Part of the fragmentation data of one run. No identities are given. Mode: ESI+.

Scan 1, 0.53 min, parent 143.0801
strong (>30%): 143.081
medium (5-30%): 97.103 97.967 100.944 113.962 115.052

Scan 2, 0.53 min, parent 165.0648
strong (>30%): 123.042 165.062
medium (5-30%): 84.959 87.042 123.145 125.984 147.043 161.015
weak (<5%): 119.053 142.966 148.040

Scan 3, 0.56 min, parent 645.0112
strong (>30%): 302.136 365.108 366.106 645.018
medium (5-30%): 115.037 233.052 279.044 300.144 301.092 303.136 331.092 401.991 417.924 563.152

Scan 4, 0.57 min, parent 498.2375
strong (>30%): 170.957 244.094 261.104 265.996 269.122 281.048 355.249 365.094 366.181 371.173 380.061 394.356 425.220 453.211

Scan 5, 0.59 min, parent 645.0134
strong (>30%): 347.092 365.111 645.012
medium (5-30%): 158.997 239.055 284.129 289.025 302.133 305.057 374.027 459.128 527.622 551.427 584.077

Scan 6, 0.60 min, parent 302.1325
strong (>30%): 256.124 302.134
medium (5-30%): 116.071 118.089 142.052 157.064 185.042 185.092 214.123 231.067 231.105 238.122 264.128 284.127

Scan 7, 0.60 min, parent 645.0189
strong (>30%): 365.106 645.015
medium (5-30%): 145.042 177.044 200.047 305.080 329.182 360.972 362.105 381.052 477.060 478.039 515.087 642.014

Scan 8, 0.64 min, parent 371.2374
strong (>30%): 118.084 254.162
medium (5-30%): 139.157 140.072 152.022 194.126 195.118 232.082 269.056 289.014 289.163 295.070 349.009 371.242

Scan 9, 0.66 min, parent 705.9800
strong (>30%): 365.107 705.976
medium (5-30%): 130.998 156.025 282.031 309.959 347.096 366.113 368.998 545.455 583.028 602.025 643.980 645.015

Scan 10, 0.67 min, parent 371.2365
strong (>30%): 118.086 254.163
medium (5-30%): 167.123 195.116 233.226 261.026 263.847 274.148 277.021 299.098 312.953 323.374 328.992 371.235

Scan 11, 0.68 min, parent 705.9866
strong (>30%): 365.106 705.978
medium (5-30%): 182.075 270.983 358.174 366.122 461.979 490.053 534.161 602.023 627.081 644.009 666.604 686.033

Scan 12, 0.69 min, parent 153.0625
strong (>30%): 153.066
medium (5-30%): 113.021 136.039
weak (<5%): 90.061 112.005 120.023 126.097 129.014 133.032 134.938

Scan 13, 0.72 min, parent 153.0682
strong (>30%): 153.067
medium (5-30%): 89.061 109.077 125.108 126.049 131.968 139.060
weak (<5%): 134.941

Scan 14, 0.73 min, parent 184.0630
strong (>30%): 97.969 113.963 141.960 148.041 159.970 166.048 184.063
medium (5-30%): 127.975 147.057 147.969 167.055 168.038 168.052 178.987

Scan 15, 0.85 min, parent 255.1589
strong (>30%): 195.113
medium (5-30%): 125.069 167.119 194.130 237.135
weak (<5%): 196.113

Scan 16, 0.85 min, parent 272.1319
strong (>30%): 166.096 212.104
medium (5-30%): 115.955 126.058 158.992 159.112 194.100 213.114 227.138 229.125 234.870 240.009 242.888 270.152

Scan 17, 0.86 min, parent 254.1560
strong (>30%): 195.113
medium (5-30%): 125.072 167.117 194.129 196.116 237.136

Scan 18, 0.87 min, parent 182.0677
strong (>30%): 182.069
medium (5-30%): 93.071 97.970 98.060 118.943 119.044 136.082 141.957 154.074 159.972 164.058 165.043 167.040 180.090

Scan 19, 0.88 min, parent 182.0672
strong (>30%): 182.068
medium (5-30%): 84.956 96.074 97.969 107.948 113.044 115.982 118.932 137.051 141.957 159.971 167.044
weak (<5%): 88.953 177.978

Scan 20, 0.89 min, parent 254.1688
strong (>30%): 195.113
medium (5-30%): 125.070 167.119 194.129 196.116 237.139
weak (<5%): 220.108

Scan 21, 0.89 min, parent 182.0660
strong (>30%): 182.068
medium (5-30%): 129.952 129.979 131.973 140.047 141.956 155.075 156.975 158.986 159.968 163.939 165.045 166.032 167.043

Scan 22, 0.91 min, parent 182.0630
strong (>30%): 159.967 182.067
medium (5-30%): 85.102 97.968 112.049 113.965 127.060 136.952 141.961 142.955 154.081 155.979 165.039 177.982

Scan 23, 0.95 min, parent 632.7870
strong (>30%): 360.969
medium (5-30%): 192.054 227.791 233.056 234.056 323.016 361.970 487.903 614.785 632.794
weak (<5%): 302.865 353.231 358.954 503.708

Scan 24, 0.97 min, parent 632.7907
strong (>30%): 233.057 360.968
medium (5-30%): 148.041 187.048 192.053 205.072 219.042 234.058 292.946 318.954 361.972 487.890 534.515 614.777

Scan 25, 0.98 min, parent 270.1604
strong (>30%): 193.099 270.156
medium (5-30%): 154.071 165.096 184.118 195.001 210.119 211.107 224.080 235.012 235.118 252.146 254.147 268.196

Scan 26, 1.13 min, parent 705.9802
strong (>30%): 644.005 705.978
medium (5-30%): 166.072 208.028 268.920 464.498 518.008 582.001 602.017 602.995 644.998 645.040 646.006 677.009

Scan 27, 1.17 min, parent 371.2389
strong (>30%): 195.112 254.160
medium (5-30%): 118.088 161.021 167.118 194.127 255.164 297.080 322.227 323.228 325.151 332.984 340.019 371.237

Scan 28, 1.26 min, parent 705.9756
strong (>30%): 644.008 705.979
medium (5-30%): 84.913 183.957 271.912 289.979 314.933 373.976 435.986 518.015 576.463 602.950 645.008 685.972

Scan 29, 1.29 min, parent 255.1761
strong (>30%): 195.113
medium (5-30%): 125.071 167.118 194.126 196.115 237.135

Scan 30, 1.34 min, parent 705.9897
strong (>30%): 602.019 644.013
medium (5-30%): 254.998 268.910 311.944 365.106 467.046 519.002 565.072 568.695 581.018 645.014 645.549 665.921

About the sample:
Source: Homo sapiens
MS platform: maXis impact HD
Preparation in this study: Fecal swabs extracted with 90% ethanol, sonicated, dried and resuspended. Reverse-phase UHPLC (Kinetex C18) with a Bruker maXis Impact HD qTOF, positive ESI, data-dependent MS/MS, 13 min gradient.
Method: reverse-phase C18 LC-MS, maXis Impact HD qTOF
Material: stool (fecal swab)
Extract: 90% ethanol-water
Title: American Gut Phase 1 - Metabolomics
